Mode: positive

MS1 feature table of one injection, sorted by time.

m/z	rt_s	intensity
123.049	90	6.0e1
125.026	90	4.9e1
405.987	90	4.2e1
118.082	90	7.3e0
101.042	90	5.1e0
588.052	90	3.2e1
111.010	91	6.7e1
157.019	91	6.4e1
115.040	91	2.3e1
438.982	91	1.0e2
215.017	91	3.2e1
287.983	91	2.1e1
229.159	92	8.0e1
113.970	93	2.5e1
408.013	93	1.5e1
241.158	93	9.1e0
127.043	93	2.6e1
114.076	93	1.6e1
172.082	93	3.0e0
128.960	94	2.8e1
115.044	94	1.5e1
153.046	95	2.3e1
134.049	95	1.1e1
143.040	95	1.9e1
397.051	95	1.0e1
164.083	96	7.5e0
190.066	96	6.1e0
160.106	96	6.1e0
133.053	96	5.1e0
166.066	97	3.8e1
163.104	97	1.5e1
150.063	97	4.1e0
104.106	98	2.4e1
143.966	98	9.5e0
223.079	98	8.1e0
128.957	98	2.4e1
130.967	98	2.1e1
164.095	98	5.1e0
381.091	99	8.1e1
121.067	99	2.4e1
116.069	100	7.1e0
114.979	100	6.1e0
163.100	101	1.0e1
292.142	101	6.1e0
277.032	102	2.2e1
365.111	102	1.7e1
147.039	102	1.5e1
130.973	105	2.6e1
145.944	106	1.4e1
136.078	106	1.9e1
149.048	106	1.2e1
141.964	107	5.7e1
128.955	107	2.9e1
158.966	107	3.7e1
104.105	107	2.2e1
696.089	109	5.5e1
113.977	109	1.2e1
314.070	109	9.1e0
344.085	109	6.1e0
148.065	109	2.7e1
525.239	109	1.2e1
111.030	109	1.1e1
205.124	110	2.6e1
205.048	110	1.6e1
113.037	111	1.1e2
524.195	112	7.8e1
269.167	112	6.7e1
594.170	112	2.2e1
114.069	112	1.6e1
270.146	112	1.5e1
147.049	112	1.1e2
538.141	112	7.7e1
308.575	112	2.7e1
112.965	112	5.1e0
289.980	113	8.2e1
361.004	113	2.2e1
172.951	113	1.1e1
421.047	113	8.1e0
298.566	113	5.7e1
148.063	113	1.9e1
179.068	114	7.1e0
152.061	114	3.7e1
121.063	115	2.1e1
170.047	116	9.1e1
114.072	116	1.8e1
121.068	117	3.5e1
247.135	118	3.5e1
137.061	118	4.3e1
588.125	118	2.3e1
141.965	119	3.6e1
128.958	121	2.8e1
376.192	121	4.1e0
116.071	121	4.7e1
613.138	121	1.7e1
643.224	121	9.1e0
284.107	122	8.6e1
133.108	122	7.2e1
101.022	123	7.9e0
129.105	124	4.1e0
130.056	124	1.1e1
202.953	124	8.1e0
120.078	126	9.1e0
158.965	127	6.1e1
113.967	127	5.2e1
116.068	127	1.3e1
117.938	127	7.9e0
115.959	127	7.1e0
111.985	127	6.1e0
382.068	127	5.1e0
110.014	127	3.0e0
130.972	128	4.5e1
268.110	128	3.8e1
145.053	128	2.6e1
111.020	128	1.2e1
165.053	128	6.1e0
123.046	130	2.0e1
569.173	131	1.0e1
159.974	131	6.1e0
481.099	131	6.5e1
128.962	131	3.6e1
102.097	131	1.1e1
297.110	131	5.1e0
317.206	132	8.1e0
570.126	132	1.4e1
139.026	132	1.0e1
194.105	132	6.1e0
158.965	133	7.3e1
334.160	133	9.4e0
141.964	134	5.8e1
114.971	134	1.5e1
160.081	135	5.1e1
275.123	135	4.1e1
164.084	135	1.4e1
120.076	135	1.2e1
120.094	135	6.2e0
136.077	135	5.1e0
203.146	136	5.8e1
121.029	136	1.2e1
104.114	136	4.1e0
185.127	136	4.1e0
141.961	137	3.4e1
141.057	137	1.1e1
290.123	137	4.1e0
111.996	138	8.9e0
189.129	139	7.0e1
388.223	139	4.1e1
400.141	139	5.1e0
142.961	140	4.8e0
145.928	140	7.1e0
141.963	141	4.4e1
109.029	141	1.3e1
116.079	141	1.0e1
114.970	141	9.7e0
179.056	141	3.6e1
144.111	142	1.1e1
322.169	142	5.1e0
166.085	142	1.6e1
111.029	143	1.8e1
535.128	144	3.4e1
175.043	145	6.1e0
305.128	145	7.1e1
179.061	145	2.4e1
115.962	145	9.1e0
111.986	146	1.5e1
478.144	147	9.1e0
247.135	147	1.0e2
130.970	148	3.9e1
147.075	148	6.1e0
173.127	148	8.1e0
113.968	149	4.3e1
392.093	150	3.0e0
547.282	151	9.1e0
111.984	151	1.0e1
145.939	151	9.1e0
114.072	152	1.5e1
163.113	152	8.2e0
159.958	152	4.3e0
131.053	152	7.6e1
103.055	152	4.8e1
179.077	153	4.4e1
128.955	154	3.8e1
143.964	155	5.1e0
344.091	155	5.0e1
246.154	156	9.8e0
163.103	156	6.1e0
113.968	157	4.4e1
116.083	157	5.1e0
158.968	158	7.2e1
186.965	158	2.1e1
466.198	158	1.2e1
307.073	158	1.0e1
110.025	158	7.7e0
319.208	158	5.1e0
308.102	158	8.7e1
132.099	158	1.8e1
114.073	159	1.2e1
100.509	159	9.1e0
129.055	159	6.1e0
158.967	160	8.0e1
141.963	160	4.1e1
